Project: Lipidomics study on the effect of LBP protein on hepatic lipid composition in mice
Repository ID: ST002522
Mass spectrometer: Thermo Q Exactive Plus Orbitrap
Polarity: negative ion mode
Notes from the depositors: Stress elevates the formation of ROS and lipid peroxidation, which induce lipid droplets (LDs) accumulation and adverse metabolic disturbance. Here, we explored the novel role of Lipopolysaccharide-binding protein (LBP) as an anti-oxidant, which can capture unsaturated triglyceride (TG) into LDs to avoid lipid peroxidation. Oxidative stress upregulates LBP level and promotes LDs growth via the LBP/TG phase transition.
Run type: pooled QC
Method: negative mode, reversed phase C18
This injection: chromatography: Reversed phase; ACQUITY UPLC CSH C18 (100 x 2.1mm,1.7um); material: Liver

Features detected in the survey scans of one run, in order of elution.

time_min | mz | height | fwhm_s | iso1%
4.40 | 221.154 | 1.5e5 | 46 | -
4.40 | 660.429 | 1.5e5 | 14 | 39
4.40 | 428.317 | 1.5e5 | 24 | 44
4.40 | 814.526 | 1.4e5 | 16 | 40
4.40 | 456.129 | 1.4e5 | 20 | -
4.40 | 353.200 | 1.4e5 | 19 | -
4.40 | 283.264 | 1.3e5 | 19 | -
4.40 | 386.237 | 1.2e5 | 23 | -
4.40 | 1081.906 | 1.2e5 | 5 | -
4.40 | 894.516 | 1.2e5 | 19 | -
4.40 | 565.334 | 1.1e5 | 9 | -
4.40 | 601.412 | 1.1e5 | 9 | -
4.40 | 412.289 | 1.0e5 | 9 | -
4.40 | 344.865 | 1.0e5 | 24 | -
4.40 | 832.534 | 1.0e5 | 27 | -
4.40 | 429.178 | 9.7e4 | 15 | -
4.40 | 297.153 | 9.4e4 | 11 | -
4.40 | 514.224 | 9.2e4 | 11 | -
4.40 | 391.225 | 8.3e4 | 15 | -
4.42 | 790.587 | 1.5e6 | 12 | -
4.42 | 524.278 | 1.4e6 | 12 | 31
4.42 | 1470.182 | 1.3e6 | 12 | 79
4.42 | 457.298 | 1.1e6 | 15 | 22
4.42 | 743.365 | 5.6e5 | 12 | 60
4.42 | 473.269 | 5.3e5 | 9 | 23
4.42 | 491.320 | 4.3e5 | 8 | 34
4.42 | 509.328 | 4.2e5 | 11 | 41
4.42 | 327.254 | 3.6e5 | 12 | 22
4.42 | 813.472 | 3.6e5 | 11 | 48
4.42 | 498.229 | 3.4e5 | 9 | 36
4.42 | 842.281 | 3.4e5 | 11 | 55
4.42 | 304.914 | 3.4e5 | 38 | -
4.42 | 397.169 | 2.7e5 | 23 | 35
4.42 | 649.433 | 2.5e5 | 18 | 26
4.42 | 697.360 | 1.9e5 | 14 | 61
4.42 | 651.449 | 1.7e5 | 18 | 37
4.42 | 445.275 | 1.6e5 | 12 | -
4.42 | 512.245 | 1.6e5 | 20 | -
4.42 | 830.519 | 1.5e5 | 23 | 50
4.42 | 453.130 | 1.5e5 | 20 | -
4.42 | 727.456 | 1.5e5 | 11 | 72
4.42 | 462.879 | 1.4e5 | 30 | -
4.42 | 627.406 | 1.3e5 | 9 | -
4.42 | 436.283 | 1.2e5 | 12 | 46
4.42 | 778.528 | 1.2e5 | 11 | -
4.42 | 461.131 | 1.1e5 | 16 | -
4.42 | 568.268 | 1.1e5 | 11 | -
4.42 | 1527.107 | 1.1e5 | 11 | -
4.42 | 322.887 | 1.0e5 | 29 | -
4.42 | 834.550 | 1.0e5 | 40 | -
4.42 | 293.212 | 1.0e5 | 11 | -
4.42 | 328.904 | 1.0e5 | 33 | -
4.42 | 650.869 | 1.0e5 | 31 | -
4.42 | 463.273 | 1.0e5 | 12 | -
4.42 | 443.337 | 9.7e4 | 7 | -
4.42 | 455.129 | 9.1e4 | 15 | -
4.42 | 786.493 | 8.6e4 | 14 | -
4.42 | 535.181 | 8.6e4 | 12 | -
4.42 | 513.325 | 8.5e4 | 8 | -
4.42 | 846.513 | 8.2e4 | 20 | -
4.42 | 898.546 | 8.1e4 | 12 | -
4.42 | 544.268 | 8.1e4 | 19 | -
4.42 | 723.956 | 8.1e4 | 8 | -
4.42 | 388.875 | 8.0e4 | 20 | -
4.42 | 532.367 | 7.8e4 | 7 | 76
4.44 | 457.226 | 1.4e6 | 15 | 35
4.44 | 1469.185 | 4.7e5 | 12 | -
4.44 | 446.906 | 4.6e5 | 31 | -
4.44 | 514.893 | 4.4e5 | 33 | -
4.44 | 311.169 | 2.8e5 | 22 | 21
4.44 | 859.571 | 2.8e5 | 14 | 51
4.44 | 1063.655 | 2.8e5 | 11 | 57
4.44 | 843.489 | 2.2e5 | 12 | 62
4.44 | 372.901 | 1.9e5 | 35 | -
4.44 | 476.341 | 1.7e5 | 8 | -
4.44 | 840.491 | 1.6e5 | 11 | -
4.44 | 393.278 | 1.5e5 | 9 | -
4.44 | 477.342 | 1.4e5 | 11 | -
4.44 | 458.130 | 1.3e5 | 16 | -
4.44 | 463.325 | 1.3e5 | 18 | -
4.44 | 807.560 | 1.2e5 | 11 | -
4.44 | 386.274 | 1.0e5 | 12 | -
4.44 | 644.852 | 1.0e5 | 31 | -
4.44 | 464.879 | 1.0e5 | 27 | -
4.44 | 315.254 | 9.4e4 | 12 | -
4.44 | 541.369 | 8.2e4 | 7 | -
4.44 | 421.226 | 7.6e4 | 24 | -
4.46 | 780.522 | 9.8e5 | 12 | 49
4.46 | 848.509 | 3.2e5 | 15 | 55
4.46 | 723.536 | 2.5e5 | 8 | 46
4.46 | 394.891 | 2.2e5 | 30 | -
4.46 | 483.223 | 2.1e5 | 16 | 46
4.46 | 841.490 | 1.7e5 | 9 | 83
4.46 | 825.473 | 9.6e4 | 11 | -
4.46 | 523.252 | 8.8e4 | 14 | -
4.46 | 426.207 | 8.3e4 | 12 | -
4.46 | 398.886 | 8.3e4 | 27 | -
4.46 | 926.564 | 8.1e4 | 11 | -
4.49 | 440.889 | 3.6e5 | 31 | -
4.49 | 457.128 | 1.9e5 | 19 | -
4.49 | 587.375 | 1.2e5 | 12 | -
4.49 | 382.333 | 1.1e5 | 7 | -
4.49 | 903.661 | 9.4e4 | 12 | -
4.49 | 1528.109 | 9.4e4 | 12 | 78
4.49 | 890.542 | 9.1e4 | 15 | -
4.49 | 949.530 | 8.0e4 | 29 | -
4.51 | 455.318 | 9.8e5 | 22 | 26
4.51 | 545.350 | 5.2e5 | 22 | 28
4.51 | 454.322 | 2.9e5 | 22 | -
4.51 | 431.299 | 1.6e5 | 24 | 27
4.51 | 441.303 | 1.5e5 | 24 | -
4.51 | 544.354 | 1.4e5 | 14 | -
4.51 | 449.161 | 1.3e5 | 23 | -
4.51 | 781.557 | 1.0e5 | 10 | -
4.51 | 642.415 | 9.4e4 | 11 | -
4.51 | 929.578 | 9.2e4 | 22 | -
4.51 | 750.476 | 9.2e4 | 14 | -
4.53 | 440.224 | 2.4e5 | 20 | 35
4.53 | 749.612 | 2.3e5 | 11 | 47
4.53 | 733.337 | 9.7e4 | 10 | -
4.55 | 416.143 | 8.1e4 | 23 | -
4.58 | 808.574 | 4.5e5 | 12 | 55
4.58 | 931.595 | 1.1e5 | 14 | 59
4.60 | 807.577 | 9.6e4 | 8 | -
4.62 | 374.270 | 2.8e5 | 12 | 32
4.62 | 734.504 | 2.0e5 | 12 | 55
4.62 | 457.206 | 1.8e5 | 11 | 33
4.64 | 508.357 | 2.3e5 | 22 | 31
4.67 | 688.438 | 3.4e5 | 12 | 52
4.67 | 509.330 | 2.0e5 | 11 | 37
4.69 | 574.416 | 1.1e5 | 11 | 43
4.69 | 620.412 | 1.0e5 | 14 | 52
4.71 | 672.443 | 2.3e5 | 11 | 58
4.71 | 714.454 | 1.6e5 | 10 | 57
4.71 | 477.325 | 1.4e5 | 10 | 25
4.71 | 494.197 | 1.2e5 | 11 | 39
4.71 | 576.432 | 9.1e4 | 11 | 41
4.71 | 698.459 | 8.3e4 | 8 | 54
4.71 | 483.315 | 7.9e4 | 8 | -
4.74 | 452.187 | 4.3e5 | 14 | 33
4.74 | 370.278 | 3.5e5 | 15 | 21
4.74 | 341.270 | 2.3e5 | 12 | 27
4.74 | 307.264 | 2.1e5 | 15 | 26
4.74 | 436.192 | 1.4e5 | 11 | 31
4.74 | 582.415 | 1.4e5 | 17 | 36
4.74 | 405.195 | 1.3e5 | 12 | 23
4.74 | 481.335 | 1.1e5 | 17 | 37
4.74 | 423.184 | 9.5e4 | 12 | -
4.74 | 384.161 | 8.1e4 | 25 | 40
4.78 | 821.495 | 1.4e5 | 13 | 48
4.78 | 493.351 | 1.1e5 | 10 | -
4.81 | 804.507 | 1.2e6 | 13 | 48
4.81 | 872.494 | 3.0e5 | 11 | 56
4.81 | 940.482 | 1.6e5 | 11 | 49
4.81 | 866.478 | 1.1e5 | 10 | 62
4.81 | 934.466 | 1.1e5 | 11 | 47
4.81 | 794.475 | 9.3e4 | 10 | 58
4.83 | 382.333 | 1.7e5 | 11 | 25
4.85 | 492.346 | 7.7e5 | 11 | -
4.85 | 736.442 | 2.0e5 | 13 | 46
4.85 | 400.157 | 1.8e5 | 35 | 38
4.85 | 400.286 | 1.5e5 | 10 | 28
4.85 | 435.348 | 1.1e5 | 8 | 28
4.88 | 493.334 | 5.5e5 | 11 | 36
4.88 | 423.327 | 3.8e5 | 11 | 35
4.88 | 830.522 | 1.4e5 | 15 | 55
4.88 | 789.473 | 1.2e5 | 13 | 45
4.88 | 424.156 | 1.1e5 | 67 | 34
4.90 | 518.361 | 9.3e4 | 14 | -
4.97 | 430.333 | 4.2e5 | 11 | 31
5.01 | 839.487 | 5.9e5 | 15 | 54
5.01 | 655.422 | 4.8e5 | 12 | 47
5.01 | 1091.577 | 2.7e5 | 11 | 80
5.01 | 967.572 | 1.7e5 | 11 | 54
5.01 | 994.591 | 8.3e4 | 12 | 67
5.04 | 494.362 | 5.0e5 | 13 | 31
5.04 | 701.427 | 1.3e5 | 12 | 41
5.06 | 579.361 | 1.1e6 | 10 | 34
5.06 | 543.384 | 6.2e5 | 10 | 30
5.06 | 657.377 | 5.0e5 | 11 | 39
5.06 | 414.172 | 3.2e5 | 11 | 30
5.06 | 277.123 | 1.9e5 | 14 | -
5.06 | 650.422 | 1.6e5 | 11 | 44
5.06 | 398.177 | 9.8e4 | 11 | 33
5.06 | 367.179 | 7.9e4 | 11 | -
5.08 | 369.174 | 1.5e6 | 11 | 24
5.08 | 638.422 | 1.3e5 | 7 | 39
5.11 | 606.381 | 5.4e5 | 15 | 35
5.11 | 924.510 | 2.0e5 | 82 | -
5.13 | 459.327 | 7.1e5 | 10 | 33
5.13 | 556.380 | 1.3e5 | 11 | 42
5.13 | 788.551 | 1.2e5 | 10 | 42
5.16 | 465.341 | 8.9e5 | 18 | 30
5.16 | 729.383 | 6.8e5 | 10 | 47
5.16 | 615.406 | 5.5e5 | 9 | 35
5.16 | 605.377 | 3.4e5 | 10 | -
5.16 | 591.361 | 2.5e5 | 9 | 35
5.16 | 683.393 | 2.2e5 | 10 | 39
5.16 | 569.400 | 1.7e5 | 10 | 34
5.16 | 632.395 | 1.6e5 | 10 | 34
